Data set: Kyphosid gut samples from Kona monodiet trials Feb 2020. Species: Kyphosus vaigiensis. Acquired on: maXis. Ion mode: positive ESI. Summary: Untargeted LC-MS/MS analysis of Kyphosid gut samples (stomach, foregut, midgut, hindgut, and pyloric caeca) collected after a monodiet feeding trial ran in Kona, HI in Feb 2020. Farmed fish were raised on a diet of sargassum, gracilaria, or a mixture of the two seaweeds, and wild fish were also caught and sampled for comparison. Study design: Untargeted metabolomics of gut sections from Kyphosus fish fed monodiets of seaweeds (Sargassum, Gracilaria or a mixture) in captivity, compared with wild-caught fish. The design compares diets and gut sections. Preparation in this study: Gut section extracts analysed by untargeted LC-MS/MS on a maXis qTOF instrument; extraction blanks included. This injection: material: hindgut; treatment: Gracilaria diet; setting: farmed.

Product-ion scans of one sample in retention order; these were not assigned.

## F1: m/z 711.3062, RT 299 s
343.1660/49, 344.1702/22, 392.1968/21, 438.2029/234, 439.2055/63, 450.2042/155, 451.2036/45, 464.2178/318, 465.2246/334, 466.2340/349, 467.2349/105, 498.2077/35, 499.2163/51, 500.2163/28, 586.2213/999, 587.2274/737, 588.2280/221, 589.2318/54, 589.3012/139, 590.3041/65, 711.3057/768

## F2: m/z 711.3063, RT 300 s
180.0994/24, 239.1153/22, 271.1099/26, 299.1385/23, 343.1654/60, 392.2020/23, 421.1387/24, 438.2037/253, 439.2049/140, 440.2102/36, 450.2028/181, 451.2068/54, 464.2180/400, 465.2243/412, 466.2331/373, 467.2355/128, 498.2035/58, 499.2125/79, 584.2110/21, 586.1592/26, 586.2219/999, 587.2264/768, 588.2289/267, 589.2314/94, 589.3044/162, 590.3079/53, 693.3006/24, 711.3057/781

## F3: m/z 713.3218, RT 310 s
122.0619/34, 124.0751/36, 180.1020/999, 181.1054/106, 244.0638/27, 300.0942/30, 301.1557/339, 302.1593/72, 303.1711/505, 304.1729/106, 343.1632/183, 344.1742/127, 345.1749/25, 423.1585/459, 424.1625/117, 425.1571/40, 468.2520/192, 469.2540/51, 588.2360/45, 589.2377/29, 711.3154/31

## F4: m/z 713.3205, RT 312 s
124.0766/28, 166.0854/36, 180.1022/999, 181.1061/93, 300.0908/101, 301.0916/27, 301.1550/417, 302.1593/116, 303.1706/479, 304.1740/96, 343.1650/175, 344.1729/82, 423.1599/510, 424.1610/135, 425.1632/44, 464.2186/27, 465.2224/23, 466.2318/46, 468.2466/115, 469.2541/54, 586.2219/98, 587.2252/86, 588.2352/78, 589.2396/23, 711.3061/73, 713.3158/37

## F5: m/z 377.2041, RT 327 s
102.9509/37, 104.9682/244, 107.0886/38, 122.9790/81, 359.1938/424, 360.1975/54, 377.2035/999

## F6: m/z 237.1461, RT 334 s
94.0646/31, 108.0800/47, 109.0656/66, 119.0847/116, 136.1135/216, 137.0955/68, 148.0766/72, 150.1281/48, 178.1228/999, 179.1280/33

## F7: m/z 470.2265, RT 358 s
124.9367/111, 167.9788/231, 184.0754/29, 185.9918/67, 285.2377/42, 286.2463/27, 409.1729/999, 410.1781/164, 411.1810/37, 427.1842/60, 470.2256/294

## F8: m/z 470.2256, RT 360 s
104.1077/64, 124.9373/214, 142.9481/44, 167.9811/202, 184.0740/218, 185.9904/76, 285.2439/84, 399.2426/47, 409.1740/999, 410.1758/200, 427.1893/81, 470.2257/248

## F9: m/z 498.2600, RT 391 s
85.1007/28, 86.0993/44, 104.1082/68, 124.9378/86, 124.9999/81, 142.9412/65, 155.0086/30, 167.9790/308, 184.0732/983, 185.0757/69, 185.9902/74, 198.9740/27, 226.9485/29, 257.2510/42, 311.2570/61, 313.2739/330, 314.2775/54, 315.2752/30, 326.2692/30, 437.2047/999, 438.2052/201, 455.2118/60, 498.2577/380

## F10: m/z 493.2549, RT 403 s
86.0972/50, 104.1069/200, 124.9991/76, 166.0626/28, 184.0732/999, 185.0789/35, 195.0043/117, 299.2585/53, 311.2569/27, 313.2770/70, 327.2926/32, 447.2473/78, 478.3278/55

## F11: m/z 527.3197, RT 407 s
184.0729/62, 186.0767/28, 198.9754/264, 200.9519/29, 341.3095/43, 435.1864/207, 436.1892/86, 527.3177/999

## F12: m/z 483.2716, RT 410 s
97.0999/102, 98.9832/101, 104.1081/305, 155.0113/115, 181.0218/69, 184.0736/375, 198.9741/400, 219.2117/55, 237.1120/55, 311.2581/999, 312.2648/142, 339.2912/181, 340.2933/94, 393.1795/294
